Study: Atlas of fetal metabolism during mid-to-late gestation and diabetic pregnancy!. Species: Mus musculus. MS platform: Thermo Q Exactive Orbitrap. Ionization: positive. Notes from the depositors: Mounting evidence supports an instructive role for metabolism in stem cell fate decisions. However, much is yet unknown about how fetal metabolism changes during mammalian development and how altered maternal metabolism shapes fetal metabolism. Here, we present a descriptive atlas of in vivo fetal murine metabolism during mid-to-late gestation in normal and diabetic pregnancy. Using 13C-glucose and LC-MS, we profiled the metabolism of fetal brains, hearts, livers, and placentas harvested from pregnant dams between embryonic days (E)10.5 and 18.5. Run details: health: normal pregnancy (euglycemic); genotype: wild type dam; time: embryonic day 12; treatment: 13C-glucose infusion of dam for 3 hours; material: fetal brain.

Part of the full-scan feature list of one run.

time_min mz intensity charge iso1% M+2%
19.00 591.724 1.1e4 - - -
19.00 824.635 1.1e4 - - -
19.00 725.683 1.1e4 - - -
19.00 866.597 1.0e4 - - -
19.00 180.985 1.0e4 - - -
19.00 692.679 9.8e3 - - -
19.00 380.783 9.7e3 - - -
19.00 698.634 9.4e3 - - -
19.00 784.614 9.2e3 - - -
19.00 652.692 9.1e3 - - -
19.00 803.625 8.2e3 - - -
19.00 81.017 6.6e3 - - -
19.06 760.636 2.5e4 - - -
19.06 153.957 2.1e4 - - -
19.06 610.701 9.8e3 - - -
19.06 351.130 9.2e3 - - -
19.06 742.656 8.6e3 - - -
19.06 633.715 7.9e3 - - -
19.06 148.096 7.4e3 - - -
19.06 784.648 7.0e3 - - -
19.12 94.905 1.3e4 - - -
19.12 176.811 1.3e4 - - -
19.12 250.064 1.2e4 - - -
19.12 684.692 1.2e4 - - -
19.12 734.669 1.2e4 - - -
19.29 250.061 8.5e3 - - -
19.34 117.102 6.1e3 - - -
19.41 212.180 8.4e3 - - -
19.46 568.710 7.3e3 - - -
19.46 290.268 6.6e3 - - -
19.52 838.609 1.0e4 - - -
19.52 650.688 7.5e3 - - -
19.52 619.688 6.7e3 - - -
19.52 151.086 5.4e3 - - -
19.58 576.698 2.3e4 - - -
19.58 738.653 1.9e4 - - -
19.58 678.652 1.5e4 - - -
19.58 776.608 1.1e4 - - -
19.58 876.566 7.9e3 - - -
19.58 878.563 6.6e3 - - -
19.58 500.699 6.3e3 - - -
19.58 680.652 6.2e3 - - -
19.63 676.654 2.3e4 - - -
19.63 536.666 8.8e3 - - -
19.63 778.608 7.4e3 - - -
19.63 250.007 6.9e3 - - -
19.63 228.885 6.1e3 - - -
19.63 94.065 5.4e3 - - -
19.63 234.206 5.3e3 - - -
19.63 668.665 5.2e3 - - -
19.63 99.055 5.1e3 - - -
19.63 135.080 4.8e3 - - -
19.69 336.809 2.2e4 - - -
19.69 372.776 1.5e4 - - -
19.69 418.754 1.4e4 - - -
19.69 520.692 1.1e4 - - -
19.69 279.092 8.7e3 - - -
19.69 374.774 8.6e3 - - -
19.69 193.143 4.6e3 - - -
19.75 234.864 2.7e4 - - -
19.75 254.864 2.6e4 - - -
19.75 290.831 1.9e4 - - -
19.75 454.723 1.2e4 - - -
19.75 332.840 9.7e3 - - -
19.75 387.962 8.4e3 - - -
19.75 292.829 8.0e3 - - -
19.75 256.862 6.2e3 - - -
19.75 456.720 6.2e3 - - -
19.75 252.840 5.8e3 - - -
19.75 280.843 5.7e3 - - -
19.75 232.190 4.8e3 - - -
19.80 250.842 2.4e4 - - -
19.80 320.835 1.5e4 - - -
19.80 332.787 1.3e4 - - -
19.80 212.851 1.2e4 - - -
19.80 438.749 1.1e4 - - -
19.80 260.898 7.5e3 - - -
19.80 402.781 7.1e3 - - -
19.80 132.076 6.8e3 - - -
19.80 376.801 6.6e3 - - -
19.80 628.733 6.3e3 - - -
19.80 207.072 5.1e3 - - -
19.86 356.803 1.7e4 - - -
19.86 316.814 1.5e4 - - -
19.86 236.863 1.1e4 - - -
19.86 358.800 6.8e3 - - -
19.86 346.837 5.6e3 - - -
19.86 129.066 5.2e3 - - -
19.91 212.130 4.0e4 - - -
19.91 152.920 3.3e4 - - -
19.91 194.876 2.7e4 - - -
19.91 212.011 2.3e4 - - -
19.91 238.890 2.3e4 - - -
19.91 274.857 2.1e4 - - -
19.91 174.895 1.3e4 - - -
19.91 422.774 1.1e4 - - -
19.91 250.896 1.1e4 - - -
19.91 428.820 9.4e3 - - -
19.91 410.818 8.3e3 - - -
19.91 212.911 7.2e3 - - -
